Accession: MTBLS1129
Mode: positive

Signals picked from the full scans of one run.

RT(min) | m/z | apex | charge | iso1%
0.03 | 196.171 | 7.7e4 | - | -
0.27 | 203.223 | 1.8e5 | 1 | 9
0.28 | 129.139 | 5.4e4 | 1 | 8
0.31 | 110.008 | 2.6e5 | 1 | 12
0.31 | 128.019 | 1.9e5 | - | -
0.31 | 242.002 | 9.4e4 | 1 | 27
0.31 | 123.040 | 5.4e4 | - | -
0.32 | 130.087 | 3.4e5 | 1 | 5
0.32 | 147.113 | 8.0e4 | - | -
0.33 | 223.026 | 4.0e5 | - | -
0.33 | 207.051 | 1.7e5 | 1 | 6
0.33 | 359.003 | 1.1e5 | - | -
0.33 | 374.979 | 9.6e4 | - | -
0.33 | 274.877 | 2.6e5 | - | -
0.33 | 206.886 | 2.5e5 | - | -
0.33 | 122.924 | 2.0e5 | - | -
0.33 | 235.059 | 1.4e5 | - | -
0.33 | 290.850 | 1.2e5 | - | -
0.33 | 494.818 | 9.8e4 | - | -
0.33 | 190.913 | 9.0e4 | - | -
0.33 | 426.828 | 9.0e4 | - | -
0.33 | 258.903 | 8.9e4 | - | -
0.33 | 510.789 | 8.1e4 | 1 | 6
0.33 | 410.853 | 7.3e4 | - | -
0.33 | 478.843 | 5.5e4 | - | -
0.34 | 239.921 | 6.1e4 | - | -
0.34 | 251.032 | 2.0e5 | - | -
0.34 | 201.935 | 1.0e5 | - | -
0.35 | 175.120 | 1.1e6 | 1 | 6
0.35 | 222.031 | 8.9e5 | - | -
0.35 | 206.057 | 1.9e5 | - | -
0.35 | 296.069 | 7.2e4 | - | -
0.35 | 203.054 | 6.4e4 | - | -
0.35 | 162.955 | 5.9e4 | - | -
0.35 | 104.106 | 6.1e5 | 1 | 4
0.35 | 367.143 | 4.8e5 | 1 | 7
0.35 | 358.189 | 1.9e5 | 1 | 11
0.35 | 369.031 | 5.6e4 | - | -
0.36 | 184.213 | 2.8e5 | - | -
0.36 | 185.078 | 2.5e5 | 1 | 15
0.36 | 258.113 | 1.9e5 | - | -
0.36 | 291.133 | 1.3e5 | - | -
0.36 | 184.321 | 1.1e5 | - | -
0.36 | 162.113 | 2.1e6 | 1 | 6
0.36 | 130.050 | 2.0e5 | 1 | 4
0.36 | 489.122 | 8.7e4 | 1 | 12
0.36 | 148.060 | 6.9e4 | 1 | 5
0.37 | 118.086 | 6.9e5 | 1 | 3
0.37 | 98.985 | 2.5e5 | - | -
0.38 | 132.078 | 1.8e6 | 1 | 4
0.38 | 203.153 | 6.1e5 | - | -
0.38 | 287.246 | 1.5e5 | 1 | 13
0.38 | 90.054 | 9.4e4 | 1 | 3
0.38 | 465.056 | 7.5e4 | 1 | 13
0.38 | 146.117 | 5.7e4 | - | -
0.38 | 134.119 | 4.6e5 | 1 | 5
0.38 | 427.101 | 1.8e5 | 1 | 13
0.38 | 116.071 | 1.3e5 | 1 | 5
0.38 | 102.091 | 5.9e4 | 1 | 5
0.39 | 144.102 | 7.4e4 | - | -
0.40 | 160.134 | 1.8e5 | - | -
0.41 | 204.126 | 3.4e5 | - | -
0.41 | 205.102 | 1.5e5 | - | -
0.43 | 177.957 | 1.3e5 | 1 | 2
0.52 | 214.920 | 9.4e5 | - | -
0.52 | 84.960 | 9.3e5 | - | -
0.54 | 205.100 | 1.6e5 | 1 | 8
0.54 | 113.036 | 1.3e5 | - | -
0.55 | 219.020 | 1.6e5 | 1 | 6
0.55 | 174.992 | 1.4e5 | 1 | 3
0.56 | 169.035 | 7.0e4 | - | -
0.56 | 204.123 | 2.3e5 | - | -
0.57 | 123.056 | 1.6e6 | 1 | 4
0.58 | 133.032 | 1.3e5 | - | -
0.60 | 137.049 | 4.1e6 | - | -
0.60 | 138.048 | 4.8e5 | 1 | 2
0.60 | 220.999 | 2.3e5 | 1 | 7
0.60 | 159.028 | 2.0e5 | 1 | 5
0.60 | 119.035 | 1.6e5 | - | -
0.60 | 137.317 | 1.4e5 | - | -
0.60 | 357.036 | 5.9e4 | 1 | 20
0.60 | 110.034 | 5.4e4 | - | -
0.69 | 153.041 | 9.2e5 | - | -
0.70 | 348.069 | 1.1e5 | 1 | 9
0.77 | 202.180 | 5.2e4 | 1 | 12
0.83 | 261.057 | 7.9e4 | 1 | 8
0.83 | 113.034 | 5.1e4 | - | -
0.84 | 152.056 | 5.7e4 | - | -
0.85 | 329.028 | 1.3e5 | 1 | 11
0.85 | 267.059 | 2.9e5 | 1 | 7
0.87 | 136.076 | 3.8e5 | - | -
0.87 | 165.054 | 2.8e5 | 1 | 8
0.87 | 182.081 | 2.3e5 | 1 | 8
0.87 | 123.044 | 1.5e5 | 1 | 6
0.87 | 119.048 | 1.3e5 | 1 | 6
0.87 | 147.044 | 1.0e5 | 1 | 8
0.95 | 248.149 | 1.7e5 | 1 | 9
1.01 | 132.102 | 7.0e4 | 1 | 7
1.01 | 216.056 | 5.9e4 | 1 | 7
1.02 | 214.920 | 9.5e5 | 1 | 4
1.02 | 84.960 | 9.4e5 | - | -
1.02 | 186.924 | 2.0e5 | - | -
1.02 | 344.879 | 1.8e5 | - | -
1.02 | 298.045 | 9.7e4 | 1 | 14
1.02 | 232.930 | 9.2e4 | - | -
1.02 | 279.095 | 6.0e4 | - | -
1.49 | 137.047 | 3.6e5 | 1 | 4
1.49 | 307.045 | 1.1e5 | 1 | 9
1.49 | 291.070 | 2.7e5 | 1 | 9
1.49 | 559.150 | 5.5e4 | 1 | 20
1.52 | 214.920 | 1.0e6 | - | -
1.52 | 84.960 | 9.3e5 | 1 | 1
1.52 | 238.887 | 1.1e5 | - | -
1.52 | 232.930 | 9.7e4 | - | -
1.53 | 214.089 | 7.1e4 | - | -
1.74 | 143.997 | 1.2e5 | - | -
1.78 | 188.066 | 6.8e4 | 1 | 7
1.84 | 192.066 | 6.7e4 | 1 | 9
1.88 | 153.041 | 1.4e5 | 1 | 4
1.88 | 307.066 | 6.3e4 | 1 | 9
1.91 | 120.082 | 2.9e6 | 1 | 10
1.91 | 103.055 | 5.4e5 | 1 | 6
1.91 | 166.086 | 5.4e5 | 1 | 8
1.91 | 95.050 | 5.9e4 | 1 | 6
1.91 | 250.038 | 5.7e4 | 1 | 11
1.91 | 118.065 | 5.4e4 | - | -
1.93 | 320.096 | 2.0e5 | 1 | 10
1.97 | 488.235 | 1.1e5 | 1 | 18
1.97 | 250.093 | 6.0e4 | - | -
2.02 | 214.920 | 1.0e6 | 1 | 4
2.02 | 84.960 | 9.6e5 | - | -
2.02 | 186.924 | 2.0e5 | - | -
2.02 | 344.880 | 1.9e5 | - | -
2.02 | 298.045 | 8.6e4 | 1 | 13
2.10 | 172.073 | 1.5e6 | 1 | 5
2.10 | 128.046 | 3.4e5 | - | -
2.11 | 217.104 | 3.5e5 | - | -
2.12 | 230.141 | 8.7e4 | 1 | 12
2.22 | 417.244 | 1.4e5 | 1 | 16
2.22 | 232.154 | 7.0e4 | - | -
2.30 | 261.130 | 9.2e4 | 1 | 10
2.34 | 188.071 | 1.4e6 | 1 | 8
2.34 | 146.060 | 1.9e5 | 1 | 7
2.34 | 118.066 | 9.3e4 | 1 | 7
2.34 | 205.097 | 5.4e4 | 1 | 11
2.38 | 143.996 | 6.7e4 | 1 | 3
2.44 | 305.155 | 6.1e4 | 1 | 12
2.52 | 214.920 | 1.0e6 | 1 | 4
2.52 | 84.960 | 8.5e5 | - | -
2.52 | 298.046 | 6.7e4 | 1 | 13
2.53 | 125.987 | 1.8e5 | - | -
2.53 | 510.585 | 9.3e4 | 3 | 80
2.56 | 349.183 | 5.7e4 | 1 | 14
2.60 | 828.421 | 1.4e5 | - | -
2.60 | 827.761 | 5.2e4 | 1 | 79
2.61 | 709.937 | 3.3e5 | 1 | 1
2.61 | 710.078 | 3.1e5 | 1 | 1
2.61 | 710.221 | 2.2e5 | - | -
2.61 | 828.091 | 2.2e5 | 1 | 4
2.61 | 709.795 | 2.1e5 | 1 | 5
2.61 | 827.926 | 1.6e5 | 3 | 134
2.61 | 710.364 | 1.3e5 | - | -
2.61 | 621.449 | 8.3e4 | - | -
2.61 | 621.323 | 7.8e4 | - | -
2.61 | 709.653 | 7.1e4 | 1 | 41
2.61 | 710.507 | 6.7e4 | - | -
2.61 | 621.573 | 5.9e4 | - | -
2.61 | 621.195 | 5.4e4 | 2 | 65
2.61 | 709.648 | 5.5e4 | 1 | 53
2.62 | 316.212 | 1.3e5 | 1 | 14
2.70 | 777.887 | 8.9e4 | 2 | 49
2.70 | 777.636 | 5.1e4 | 2 | 151
2.71 | 758.973 | 1.8e5 | 1 | 3
2.71 | 758.775 | 1.4e5 | 1 | 10
2.71 | 759.176 | 1.3e5 | 1 | 2
2.71 | 948.466 | 7.8e4 | 1 | 9
2.71 | 759.374 | 7.5e4 | - | -
2.71 | 948.214 | 6.7e4 | 2 | 86
2.71 | 758.574 | 5.9e4 | 1 | 61
2.84 | 235.181 | 4.3e5 | 1 | 13
2.86 | 565.603 | 6.9e4 | 3 | 87
2.88 | 520.803 | 5.2e4 | 2 | 55
3.02 | 214.920 | 1.0e6 | 1 | 3
3.02 | 84.960 | 8.5e5 | - | -
3.02 | 186.924 | 1.8e5 | - | -
3.17 | 182.191 | 9.1e4 | 1 | 11
3.52 | 214.920 | 9.9e5 | 1 | 4
3.52 | 84.960 | 7.8e5 | - | -
3.52 | 344.880 | 1.8e5 | - | -
3.54 | 218.212 | 8.6e4 | - | -
3.55 | 712.048 | 6.0e4 | 3 | 114
3.62 | 233.080 | 1.6e5 | 1 | 8
4.01 | 214.920 | 9.6e5 | - | -
4.01 | 84.960 | 8.4e5 | - | -
4.02 | 683.179 | 5.1e4 | - | -
4.03 | 559.950 | 6.9e4 | - | -
4.03 | 694.187 | 6.3e4 | - | -
4.03 | 695.427 | 5.5e4 | - | -
4.03 | 559.750 | 5.4e4 | - | -
4.03 | 558.956 | 5.3e4 | - | -
